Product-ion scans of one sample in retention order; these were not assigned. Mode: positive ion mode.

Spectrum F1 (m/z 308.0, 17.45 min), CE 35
175.0 2
201.9 14
207.9 4
209.0 6
243.9 50
244.9 8
265.9 39
279.9 100
280.9 3
290.0 9
290.9 3
307.9 75

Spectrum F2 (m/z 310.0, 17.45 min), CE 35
113.9 5
202.0 5
203.9 9
207.9 3
224.9 2
244.0 13
245.2 5
245.9 30
247.0 4
265.0 3
267.8 37
281.9 100
292.0 7
293.1 3
310.0 82

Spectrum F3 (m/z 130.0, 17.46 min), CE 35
83.8 36
101.9 1
111.9 1
129.8 100

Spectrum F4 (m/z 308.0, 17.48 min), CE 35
174.9 4
180.0 3
201.9 17
208.2 4
209.0 4
244.0 60
244.9 10
262.0 2
265.9 41
267.0 2
279.9 100
281.0 4
289.7 6
290.3 8
307.9 88

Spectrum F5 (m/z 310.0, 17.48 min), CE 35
113.9 5
201.9 6
203.9 9
208.0 4
208.9 4
244.0 15
245.0 4
246.0 33
247.0 5
265.0 2
267.9 46
274.1 2
281.9 100
291.4 2
292.1 5
293.1 2
309.9 72

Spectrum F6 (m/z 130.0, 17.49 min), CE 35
83.8 35
102.0 1
111.9 1
129.8 100

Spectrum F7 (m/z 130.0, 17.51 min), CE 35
83.8 36
112.0 1
129.9 100

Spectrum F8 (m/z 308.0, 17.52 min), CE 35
161.9 3
201.9 17
208.0 3
209.0 5
243.9 55
245.1 10
262.1 6
265.9 39
273.0 2
279.9 100
281.0 2
290.0 11
291.1 3
307.9 87

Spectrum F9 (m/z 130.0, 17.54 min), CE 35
83.8 37
101.9 1
111.9 1
129.8 100

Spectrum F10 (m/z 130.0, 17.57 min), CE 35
83.8 37
101.9 1
112.0 1
129.9 100

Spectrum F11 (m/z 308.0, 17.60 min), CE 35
162.0 14
175.0 2
201.8 15
208.0 4
209.0 3
244.0 53
244.9 7
262.1 4
265.9 39
280.0 100
281.0 3
290.0 15
291.1 3
308.0 82

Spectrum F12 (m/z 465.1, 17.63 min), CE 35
171.0 5
303.0 100
447.0 5

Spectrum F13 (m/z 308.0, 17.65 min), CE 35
146.9 2
162.0 21
174.9 3
177.0 2
180.0 2
201.9 17
207.9 4
209.0 4
244.0 64
245.0 11
262.1 10
263.1 2
265.8 46
267.0 3
272.8 2
279.9 100
290.1 14
291.1 5
307.9 90

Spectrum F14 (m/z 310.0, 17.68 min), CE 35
201.8 5
203.8 10
209.0 3
243.9 18
245.1 4
246.0 35
247.0 4
267.9 37
281.9 100
292.0 9
293.0 2
309.9 79

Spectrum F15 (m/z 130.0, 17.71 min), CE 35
83.8 34
101.9 1
112.0 1
129.8 100

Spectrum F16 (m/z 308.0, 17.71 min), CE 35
146.9 2
162.0 19
174.9 6
180.0 2
202.0 18
208.0 6
209.0 5
237.9 2
243.9 65
245.0 9
262.1 7
263.0 2
265.8 45
266.8 4
273.0 4
279.9 100
280.9 3
290.0 20
290.9 4
307.9 95

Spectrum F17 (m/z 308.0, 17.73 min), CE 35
162.0 9
180.0 3
201.8 17
208.0 5
209.0 4
243.9 60
244.9 7
262.1 5
265.9 44
279.9 100
281.0 4
289.9 15
291.0 7
307.9 81

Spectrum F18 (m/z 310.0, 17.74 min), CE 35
113.9 5
177.0 2
201.9 5
203.8 12
209.0 4
244.0 17
245.2 5
246.0 35
247.0 4
267.8 40
268.9 3
281.9 100
292.1 6
309.9 80

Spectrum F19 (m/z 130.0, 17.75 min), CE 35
83.8 33
101.9 1
111.9 1
129.8 100

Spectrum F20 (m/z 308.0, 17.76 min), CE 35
162.0 8
174.9 4
202.0 15
208.0 5
209.0 4
222.9 2
243.9 55
245.1 12
262.2 5
263.0 2
265.9 42
279.9 100
290.0 11
290.9 4
307.9 84

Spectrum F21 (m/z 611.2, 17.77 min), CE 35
174.1 2
195.0 13
196.0 5
236.1 3
237.2 2
303.0 41
365.2 5
366.2 10
367.2 4
368.2 6
369.2 8
397.2 42
398.2 100
399.2 17
434.2 2
435.1 2
436.1 7
437.1 15
438.1 2
448.2 40
449.1 96
450.1 16
465.0 12
578.2 30
579.2 7
592.3 4
593.3 5

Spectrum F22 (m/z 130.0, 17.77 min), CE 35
83.8 35
102.0 1
111.9 1
129.9 100

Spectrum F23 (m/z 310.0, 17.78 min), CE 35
114.0 4
177.0 3
201.7 5
203.9 13
208.0 2
209.1 2
243.9 17
245.0 2
246.0 38
247.0 5
267.8 43
281.9 100
292.1 8
309.9 79

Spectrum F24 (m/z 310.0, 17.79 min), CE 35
113.9 4
201.8 3
203.9 8
208.1 4
209.1 3
211.0 2
243.9 17
244.9 2
245.9 31
247.0 4
267.8 37
274.0 2
281.9 100
292.1 6
309.9 65

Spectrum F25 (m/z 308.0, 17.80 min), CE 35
162.0 3
174.9 3
201.8 14
208.0 3
209.1 3
244.0 59
244.9 7
262.1 2
265.9 39
279.9 100
280.7 3
290.1 13
291.0 2
307.9 81

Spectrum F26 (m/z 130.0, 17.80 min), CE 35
83.8 37
101.8 1
111.9 1
129.9 100

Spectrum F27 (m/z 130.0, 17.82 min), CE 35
83.8 35
102.0 1
111.9 1
129.8 100

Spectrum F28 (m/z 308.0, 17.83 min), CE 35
174.8 2
201.9 13
207.9 6
209.0 5
243.9 62
244.9 9
262.3 3
265.8 40
279.9 100
289.9 9
307.9 76

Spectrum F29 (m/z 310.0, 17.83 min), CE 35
113.9 5
201.9 5
203.8 10
207.9 2
209.0 3
211.0 3
244.0 16
245.3 5
245.9 34
247.0 4
264.6 2
267.8 40
281.9 100
292.0 7
309.9 77

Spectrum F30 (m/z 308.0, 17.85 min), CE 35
162.0 2
174.9 3
201.9 16
207.8 3
209.1 7
222.7 3
237.9 2
244.0 52
245.0 10
265.9 43
266.9 3
272.9 2
279.9 100
281.0 3
290.1 14
291.2 3
307.9 89

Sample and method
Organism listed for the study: Solanum lycopersicum
Acquired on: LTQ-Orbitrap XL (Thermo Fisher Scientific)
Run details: dev stage: stage 3 fruit; tissue: fruit; isolate: KTP001; organism: Solanum lycopersicum
Data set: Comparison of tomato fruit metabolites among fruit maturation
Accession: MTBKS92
